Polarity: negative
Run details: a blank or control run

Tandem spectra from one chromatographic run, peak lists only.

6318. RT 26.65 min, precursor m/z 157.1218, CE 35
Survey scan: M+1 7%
strong [> 50 %] | 157.1220; 102.0083
medium [10–50 %] | 130.0032
weak [≤ 10 %] | 113.0593; 130.0396; 113.0956

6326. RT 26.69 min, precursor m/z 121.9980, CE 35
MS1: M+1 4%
strong [> 50 %] | 121.9982; 94.0283
medium [10–50 %] | 65.9969; 67.0002; 66.0333
weak [≤ 10 %] | 94.0365; 65.0131; 81.0442; 112.8480; 79.0292

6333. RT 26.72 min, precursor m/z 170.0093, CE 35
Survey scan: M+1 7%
strong [> 50 %] | 144.0187; 170.0101; 65.9971; 118.0033
medium [10–50 %] | 142.9638; 127.0747; 102.0085; 89.0132; 100.9864; 90.0083; 116.0237; 96.9585; 67.0003
weak [≤ 10 %] | 126.0991; 153.0904; 128.0113; 143.0069; 127.1112

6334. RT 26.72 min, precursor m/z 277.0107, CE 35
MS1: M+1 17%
strong [> 50 %] | 206.0095
medium [10–50 %] | 277.0096
weak [≤ 10 %] | 207.0129; 190.0144

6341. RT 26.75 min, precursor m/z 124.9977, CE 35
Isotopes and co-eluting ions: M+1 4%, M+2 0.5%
strong [> 50 %] | 124.9978
weak [≤ 10 %] | 81.0079; 88.9257; 68.0416; 53.0606; 66.0574

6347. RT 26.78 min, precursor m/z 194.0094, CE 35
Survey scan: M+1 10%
strong [> 50 %] | 65.9971; 194.0094
medium [10–50 %] | 102.0083

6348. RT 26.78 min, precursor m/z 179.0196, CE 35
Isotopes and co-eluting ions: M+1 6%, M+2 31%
strong [> 50 %] | 65.0131; 109.0028
medium [10–50 %] | 65.9971; 136.0137; 108.0188; 179.0221
weak [≤ 10 %] | 152.0085; 93.0079; 161.9935

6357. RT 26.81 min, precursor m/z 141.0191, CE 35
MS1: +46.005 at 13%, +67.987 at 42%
strong [> 50 %] | 114.0082; 141.0191
medium [10–50 %] | 65.0131
weak [≤ 10 %] | 115.9330; 65.9970; 115.0118; 90.0082

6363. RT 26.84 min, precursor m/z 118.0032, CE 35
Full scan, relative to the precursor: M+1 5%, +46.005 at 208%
strong [> 50 %] | 118.0033
weak [≤ 10 %] | 65.9971; 113.9762; 57.9628

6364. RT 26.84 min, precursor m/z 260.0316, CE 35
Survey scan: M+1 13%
strong [> 50 %] | 190.0145
medium [10–50 %] | 217.0256
weak [≤ 10 %] | 206.0096

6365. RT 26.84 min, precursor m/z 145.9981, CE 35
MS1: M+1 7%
strong [> 50 %] | 65.9971
medium [10–50 %] | 145.9981
weak [≤ 10 %] | 102.0083; 67.0004

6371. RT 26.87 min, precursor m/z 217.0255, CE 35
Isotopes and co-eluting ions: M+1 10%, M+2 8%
strong [> 50 %] | 190.0145
medium [10–50 %] | 217.0257

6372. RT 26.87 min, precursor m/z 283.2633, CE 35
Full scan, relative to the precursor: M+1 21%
strong [> 50 %] | 283.2631
weak [≤ 10 %] | 256.0367; 190.0146; 229.0260

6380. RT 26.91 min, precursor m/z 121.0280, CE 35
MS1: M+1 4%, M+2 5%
strong [> 50 %] | 121.0281; 65.9971
weak [≤ 10 %] | 93.0332; 94.0283; 79.9559

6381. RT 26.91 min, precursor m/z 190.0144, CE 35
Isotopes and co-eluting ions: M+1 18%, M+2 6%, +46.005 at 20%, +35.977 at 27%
strong [> 50 %] | 190.0145
weak [≤ 10 %] | 114.0083; 136.9981; 65.9970; 164.0095

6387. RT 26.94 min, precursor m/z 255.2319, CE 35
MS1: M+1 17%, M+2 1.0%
strong [> 50 %] | 255.2320
weak [≤ 10 %] | 255.2870

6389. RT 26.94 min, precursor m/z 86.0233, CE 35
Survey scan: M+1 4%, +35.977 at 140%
strong [> 50 %] | 86.0233
weak [≤ 10 %] | 59.0124; 79.1006; 56.9266; 52.9054

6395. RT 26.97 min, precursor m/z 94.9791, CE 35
strong [> 50 %] | 76.9686; 94.9792

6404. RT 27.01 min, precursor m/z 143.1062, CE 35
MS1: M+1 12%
strong [> 50 %] | 143.1062
medium [10–50 %] | 99.0437
weak [≤ 10 %] | 89.0130; 99.0801; 125.0594; 73.0280; 100.0026; 83.0487; 59.0125; 116.0241; 87.0074; 97.0643; 113.0228; 57.0332; 115.0386; 71.0486; 117.0078; 65.9969

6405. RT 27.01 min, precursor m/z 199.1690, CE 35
strong [> 50 %] | 199.1690; 181.9981
medium [10–50 %] | 126.0083; 155.1063; 102.0083; 154.0031
weak [≤ 10 %] | 172.0128; 173.0098; 172.0265; 183.0024; 131.0346; 157.0146; 117.0081; 153.0192; 145.0140; 144.0187; 137.0956; 155.0346

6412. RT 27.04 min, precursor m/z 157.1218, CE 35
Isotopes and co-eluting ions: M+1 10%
strong [> 50 %] | 157.1220; 102.0083
medium [10–50 %] | 130.0032
weak [≤ 10 %] | 113.0593; 113.0958

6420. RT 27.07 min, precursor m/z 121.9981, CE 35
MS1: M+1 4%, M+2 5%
strong [> 50 %] | 121.9984; 94.0285
medium [10–50 %] | 65.9969; 95.0236; 67.0004
weak [≤ 10 %] | 81.0441; 79.0287; 66.0333

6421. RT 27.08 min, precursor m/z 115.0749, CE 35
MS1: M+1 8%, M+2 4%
strong [> 50 %] | 115.0750; 71.0488
weak [≤ 10 %] | 59.0124; 97.0281; 89.0131; 74.0232; 71.0123; 98.0233

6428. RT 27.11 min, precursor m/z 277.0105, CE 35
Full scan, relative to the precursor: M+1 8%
strong [> 50 %] | 206.0095
medium [10–50 %] | 277.0097
weak [≤ 10 %] | 207.0129; 190.0142

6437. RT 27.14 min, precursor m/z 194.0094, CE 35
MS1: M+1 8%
strong [> 50 %] | 65.9971; 194.0094
medium [10–50 %] | 102.0083
weak [≤ 10 %] | 164.0110; 142.0031

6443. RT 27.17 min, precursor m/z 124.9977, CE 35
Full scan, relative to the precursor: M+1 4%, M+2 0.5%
strong [> 50 %] | 124.9978
weak [≤ 10 %] | 81.0078

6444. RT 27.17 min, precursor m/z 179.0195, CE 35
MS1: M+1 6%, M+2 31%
strong [> 50 %] | 65.0131; 109.0028; 65.9971
medium [10–50 %] | 136.0137; 108.0188; 179.0220
weak [≤ 10 %] | 93.0080; 152.0089; 161.9931

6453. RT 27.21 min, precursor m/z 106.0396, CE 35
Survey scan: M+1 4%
strong [> 50 %] | 106.0396
medium [10–50 %] | 65.0131
weak [≤ 10 %] | 64.0179; 64.0052; 65.9970; 79.0285; 89.8781

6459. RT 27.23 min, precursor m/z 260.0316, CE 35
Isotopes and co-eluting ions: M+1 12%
strong [> 50 %] | 190.0145
medium [10–50 %] | 217.0256
weak [≤ 10 %] | 206.0096

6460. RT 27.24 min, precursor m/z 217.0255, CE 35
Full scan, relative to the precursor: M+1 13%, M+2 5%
strong [> 50 %] | 190.0145
medium [10–50 %] | 217.0255

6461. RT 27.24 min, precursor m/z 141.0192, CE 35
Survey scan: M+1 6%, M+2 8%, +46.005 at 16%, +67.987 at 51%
strong [> 50 %] | 114.0083; 141.0191
medium [10–50 %] | 65.0131
weak [≤ 10 %] | 115.9332; 65.9970; 90.0083; 115.0117

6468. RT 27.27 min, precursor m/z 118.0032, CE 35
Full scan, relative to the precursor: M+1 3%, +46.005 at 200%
strong [> 50 %] | 118.0033
weak [≤ 10 %] | 65.9971; 104.1439

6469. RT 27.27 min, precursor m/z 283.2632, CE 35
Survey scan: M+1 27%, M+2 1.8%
strong [> 50 %] | 283.2631
weak [≤ 10 %] | 256.0368; 190.0146; 229.0260

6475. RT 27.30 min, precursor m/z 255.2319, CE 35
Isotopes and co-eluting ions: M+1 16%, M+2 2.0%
strong [> 50 %] | 255.2320

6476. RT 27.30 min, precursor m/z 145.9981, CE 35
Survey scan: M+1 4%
strong [> 50 %] | 65.9971
medium [10–50 %] | 145.9981
weak [≤ 10 %] | 102.0082; 67.0005

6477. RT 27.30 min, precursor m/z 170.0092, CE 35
strong [> 50 %] | 144.0189; 118.0032; 65.9971; 170.0098
medium [10–50 %] | 142.9639; 127.0753; 89.0130; 90.0081; 102.0083; 100.9867; 116.0238; 143.0066
weak [≤ 10 %] | 67.0003; 142.1223; 128.0115; 153.0908; 96.9588; 142.0033

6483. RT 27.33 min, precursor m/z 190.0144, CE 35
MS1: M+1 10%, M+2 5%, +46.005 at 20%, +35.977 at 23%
strong [> 50 %] | 190.0145
weak [≤ 10 %] | 114.0079; 136.9978; 164.0096; 136.0137

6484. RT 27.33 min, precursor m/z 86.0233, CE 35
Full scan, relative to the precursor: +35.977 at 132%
strong [> 50 %] | 86.0233
weak [≤ 10 %] | 59.0124; 75.9087

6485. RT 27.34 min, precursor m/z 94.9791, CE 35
strong [> 50 %] | 76.9686; 94.9791

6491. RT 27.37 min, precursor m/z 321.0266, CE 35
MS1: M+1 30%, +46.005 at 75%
strong [> 50 %] | 165.0193
medium [10–50 %] | 266.0212; 293.0320
weak [≤ 10 %] | 190.0146

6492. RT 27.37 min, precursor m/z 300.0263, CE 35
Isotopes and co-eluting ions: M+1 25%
strong [> 50 %] | 190.0145; 206.0096; 165.0193; 300.0262
medium [10–50 %] | 273.0155; 180.0301; 207.0172; 245.0207
weak [≤ 10 %] | 272.0320; 205.0255; 217.0250; 229.0257; 65.9970; 202.0150; 93.0081; 179.0230

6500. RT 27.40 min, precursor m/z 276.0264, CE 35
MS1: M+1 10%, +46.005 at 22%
strong [> 50 %] | 206.0096
medium [10–50 %] | 190.0145; 205.0257; 276.0271
weak [≤ 10 %] | 180.0303; 249.0161; 178.0143; 102.0080; 194.0092; 233.0210; 181.0137

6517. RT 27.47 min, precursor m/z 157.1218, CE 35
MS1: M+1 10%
strong [> 50 %] | 157.1219; 102.0083
medium [10–50 %] | 130.0032
weak [≤ 10 %] | 113.0593; 113.0957

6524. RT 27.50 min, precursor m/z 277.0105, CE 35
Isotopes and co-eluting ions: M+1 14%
strong [> 50 %] | 206.0096
medium [10–50 %] | 277.0100
weak [≤ 10 %] | 207.0129; 190.0145

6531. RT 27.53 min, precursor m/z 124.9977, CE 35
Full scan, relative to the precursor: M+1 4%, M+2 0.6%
strong [> 50 %] | 124.9978
weak [≤ 10 %] | 81.0080; 113.1091

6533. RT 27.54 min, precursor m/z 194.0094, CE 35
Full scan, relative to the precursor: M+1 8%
strong [> 50 %] | 65.9971; 194.0095
medium [10–50 %] | 102.0083
weak [≤ 10 %] | 164.0117

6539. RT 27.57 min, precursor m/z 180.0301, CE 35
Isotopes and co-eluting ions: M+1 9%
strong [> 50 %] | 180.0301
weak [≤ 10 %] | 126.0083; 153.0192; 65.0130; 66.0163; 110.0062; 109.0028; 65.9970; 137.0177; 67.0002; 102.0082; 136.0139; 66.0101

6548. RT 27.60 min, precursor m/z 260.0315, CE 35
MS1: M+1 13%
strong [> 50 %] | 190.0144
medium [10–50 %] | 217.0256
weak [≤ 10 %] | 206.0095

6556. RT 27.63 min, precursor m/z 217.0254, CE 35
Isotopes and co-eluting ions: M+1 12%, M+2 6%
strong [> 50 %] | 190.0145
medium [10–50 %] | 217.0257

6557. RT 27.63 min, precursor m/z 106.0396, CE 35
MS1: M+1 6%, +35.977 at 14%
strong [> 50 %] | 106.0396
medium [10–50 %] | 65.0131
weak [≤ 10 %] | 64.0178; 79.0286; 65.9972; 63.9610; 94.8917

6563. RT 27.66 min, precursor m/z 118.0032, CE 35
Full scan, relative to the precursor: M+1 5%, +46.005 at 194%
strong [> 50 %] | 118.0033
weak [≤ 10 %] | 65.9971

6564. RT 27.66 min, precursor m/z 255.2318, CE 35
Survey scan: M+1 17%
strong [> 50 %] | 255.2319
weak [≤ 10 %] | 255.2868

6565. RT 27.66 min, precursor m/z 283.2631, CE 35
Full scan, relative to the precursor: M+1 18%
strong [> 50 %] | 283.2630
weak [≤ 10 %] | 256.0367; 190.0139; 229.0262; 217.0253

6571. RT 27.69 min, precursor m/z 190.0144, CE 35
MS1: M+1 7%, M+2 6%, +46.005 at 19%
strong [> 50 %] | 190.0145
weak [≤ 10 %] | 114.0081; 136.9978; 164.0095; 65.9970

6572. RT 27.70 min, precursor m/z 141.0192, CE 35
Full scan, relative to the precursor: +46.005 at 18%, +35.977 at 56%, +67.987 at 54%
strong [> 50 %] | 114.0082; 141.0191
medium [10–50 %] | 65.0131
weak [≤ 10 %] | 115.9332; 65.9971; 90.0083

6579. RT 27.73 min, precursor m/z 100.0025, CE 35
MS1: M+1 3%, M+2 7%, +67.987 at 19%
strong [> 50 %] | 72.9916; 100.0025
weak [≤ 10 %] | 82.0282

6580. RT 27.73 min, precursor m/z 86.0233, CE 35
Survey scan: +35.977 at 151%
strong [> 50 %] | 86.0232
weak [≤ 10 %] | 59.0124

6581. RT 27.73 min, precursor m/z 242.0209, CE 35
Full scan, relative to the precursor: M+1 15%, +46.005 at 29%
strong [> 50 %] | 242.0211
medium [10–50 %] | 190.0144
weak [≤ 10 %] | 225.1483; 181.1582; 65.9969; 225.0044; 144.0184; 114.0084; 197.0097; 169.0149; 171.0296; 87.0070; 185.0095; 142.0032; 126.0081

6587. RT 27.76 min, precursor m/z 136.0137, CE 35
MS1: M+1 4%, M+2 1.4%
strong [> 50 %] | 65.9971; 65.0131
medium [10–50 %] | 136.0137; 109.9405; 109.0028
weak [≤ 10 %] | 93.0080

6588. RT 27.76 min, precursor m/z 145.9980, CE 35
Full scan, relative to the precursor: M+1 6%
strong [> 50 %] | 65.9971
medium [10–50 %] | 145.9982
weak [≤ 10 %] | 102.0084

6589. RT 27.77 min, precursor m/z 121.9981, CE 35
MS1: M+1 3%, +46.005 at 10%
strong [> 50 %] | 121.9983; 94.0284
medium [10–50 %] | 65.9970; 67.0004; 81.0441
weak [≤ 10 %] | 79.0288; 65.0130; 67.0668; 79.0161; 82.0285; 79.9560

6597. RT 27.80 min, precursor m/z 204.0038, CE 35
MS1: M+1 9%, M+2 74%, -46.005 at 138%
strong [> 50 %] | 89.0130; 160.0139
medium [10–50 %] | 117.0080; 178.0146; 133.9981; 204.0033; 116.0239; 102.0083; 65.9971; 148.9977
weak [≤ 10 %] | 90.0082; 133.0027; 176.0088; 177.0050; 149.9931; 176.9904; 114.0085; 190.0144

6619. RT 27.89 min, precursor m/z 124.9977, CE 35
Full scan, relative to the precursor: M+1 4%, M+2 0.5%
strong [> 50 %] | 124.9978
weak [≤ 10 %] | 81.0079; 50.9115; 119.9121

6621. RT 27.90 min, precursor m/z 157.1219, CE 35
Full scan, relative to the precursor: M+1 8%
strong [> 50 %] | 157.1220; 102.0083
medium [10–50 %] | 130.0032
weak [≤ 10 %] | 113.0592; 113.0957; 130.0397

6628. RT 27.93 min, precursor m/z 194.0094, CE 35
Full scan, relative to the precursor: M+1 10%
strong [> 50 %] | 65.9971; 194.0094
medium [10–50 %] | 102.0083
weak [≤ 10 %] | 164.0115; 166.0142

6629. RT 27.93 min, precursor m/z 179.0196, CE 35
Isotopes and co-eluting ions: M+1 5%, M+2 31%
strong [> 50 %] | 65.0131; 109.0028; 65.9971
medium [10–50 %] | 136.0137; 108.0188; 179.0220
weak [≤ 10 %] | 93.0078; 161.9928; 152.0087; 126.0085

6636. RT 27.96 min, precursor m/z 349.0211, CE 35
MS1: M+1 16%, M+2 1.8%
strong [> 50 %] | 165.0192
medium [10–50 %] | 349.0202; 294.0154; 293.0320; 266.0210; 321.0263
weak [≤ 10 %] | 190.0144; 157.0142; 206.0095

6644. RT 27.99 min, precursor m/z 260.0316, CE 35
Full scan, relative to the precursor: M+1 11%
strong [> 50 %] | 190.0145
medium [10–50 %] | 217.0256
weak [≤ 10 %] | 206.0094

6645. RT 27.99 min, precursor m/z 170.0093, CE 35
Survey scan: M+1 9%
strong [> 50 %] | 144.0188; 170.0097; 65.9971; 118.0033
medium [10–50 %] | 142.9639; 100.9864; 102.0084; 127.0751; 89.0131; 90.0082; 96.9586; 128.0114
weak [≤ 10 %] | 143.0067; 67.0004; 142.1224; 116.0240; 127.9974; 131.0110
